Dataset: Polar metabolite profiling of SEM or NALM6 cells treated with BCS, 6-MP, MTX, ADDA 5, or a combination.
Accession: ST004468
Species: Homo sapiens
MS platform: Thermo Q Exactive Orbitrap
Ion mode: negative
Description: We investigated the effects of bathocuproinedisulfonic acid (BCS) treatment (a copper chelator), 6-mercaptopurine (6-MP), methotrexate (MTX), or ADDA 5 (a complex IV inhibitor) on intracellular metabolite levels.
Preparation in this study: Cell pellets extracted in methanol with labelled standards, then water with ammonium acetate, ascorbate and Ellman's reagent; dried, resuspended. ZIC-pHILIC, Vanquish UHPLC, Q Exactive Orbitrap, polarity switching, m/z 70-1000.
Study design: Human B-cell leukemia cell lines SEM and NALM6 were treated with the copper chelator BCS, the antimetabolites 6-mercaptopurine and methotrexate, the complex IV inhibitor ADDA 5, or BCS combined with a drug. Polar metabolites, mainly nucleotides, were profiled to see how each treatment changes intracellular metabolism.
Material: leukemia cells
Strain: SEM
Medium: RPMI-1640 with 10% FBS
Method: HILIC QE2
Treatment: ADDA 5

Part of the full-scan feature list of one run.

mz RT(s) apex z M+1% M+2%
81.046 681 1.6e5 - - -
391.033 683 2.1e5 - - -
580.026 683 1.3e5 - - -
478.084 684 1.4e5 - - -
201.052 684 1.3e6 - - -
417.059 684 1.4e5 1 29 -
119.000 686 7.7e5 - - -
372.003 686 2.5e5 1 20 -
213.079 686 1.5e5 - - -
261.948 687 8.8e5 - - -
87.009 687 8.2e5 - - -
341.073 687 8.0e5 - - -
96.960 687 6.8e5 - - -
185.113 687 1.6e5 - - -
351.057 687 1.4e5 - - -
421.042 689 9.1e5 - - -
134.990 689 3.1e5 - - -
78.959 689 1.8e5 - - -
461.058 689 1.3e5 - - -
303.083 690 1.0e6 - - -
135.026 690 5.2e5 - - -
285.073 692 7.6e5 - - -
214.017 692 2.4e5 - - -
154.976 692 1.7e5 - - -
357.046 692 1.4e5 - - -
304.087 692 1.4e5 - - -
451.073 693 2.4e5 1 39 -
404.028 693 1.6e6 1 13 -
334.010 693 1.2e6 - - -
206.031 693 9.3e5 - - -
87.009 693 8.2e5 - - -
188.021 693 5.8e5 - - -
72.993 693 4.2e5 - - -
237.025 693 4.1e5 - - -
360.057 693 2.3e5 - - -
184.986 693 1.9e5 - - -
156.014 693 1.8e5 - - -
144.031 693 1.6e5 - - -
245.030 693 1.6e5 - - -
359.073 694 5.4e5 - - -
334.022 694 3.3e5 - - -
316.012 694 1.5e5 - - -
423.039 695 3.0e5 - - -
88.004 695 2.9e5 - - -
246.990 695 2.3e5 - - -
368.977 695 1.9e5 - - -
332.043 695 1.4e5 - - -
263.021 696 5.4e5 1 11 -
149.010 696 7.7e5 - - -
235.046 696 3.0e5 - - -
134.990 696 2.6e5 - - -
402.011 696 2.0e5 - - -
293.050 696 2.0e5 - - -
365.018 696 1.9e5 1 21 -
403.032 697 4.2e5 - - -
304.982 698 4.0e5 1 11 -
488.050 698 3.7e5 - - -
146.019 698 2.1e5 - - -
158.011 698 2.0e5 - - -
350.054 698 1.9e5 - - -
161.010 698 1.7e5 - - -
254.979 699 2.1e5 - - -
335.073 699 8.5e5 1 14 4
263.052 699 2.4e5 - - -
183.042 699 1.9e5 - - -
261.966 699 1.5e5 - - -
335.043 700 2.1e5 1 21 -
450.089 700 1.8e5 1 11 -
219.063 701 3.2e5 - - -
100.988 701 2.8e5 - - -
179.021 701 1.8e5 - - -
265.056 701 1.5e5 - - -
333.046 702 1.3e5 - - -
517.997 702 1.8e5 - - -
337.022 703 4.7e5 1 10 -
343.031 703 1.3e5 1 14 -
96.960 704 1.0e6 - - -
440.998 704 3.9e5 1 15 -
95.980 704 1.7e5 - - -
406.043 705 7.5e5 - - -
353.053 705 1.8e5 - - -
424.042 705 1.9e6 - - -
313.004 705 7.1e5 1 7 -
381.079 705 4.8e5 - - -
439.034 705 4.2e5 - - -
423.057 705 3.1e5 - - -
367.050 705 2.8e5 - - -
126.021 705 1.9e5 - - -
408.047 705 1.7e5 - - -
570.107 705 1.7e5 1 18 -
266.088 705 1.6e5 - - -
410.102 705 1.5e5 1 31 -
354.068 705 1.4e5 - - -
323.061 705 1.3e5 - - -
424.054 707 1.1e6 1 7 -
578.960 707 8.4e5 1 25 -
365.036 707 3.5e5 - - -
348.057 707 3.4e5 - - -
381.048 707 2.4e5 - - -
168.982 707 1.9e5 - - -
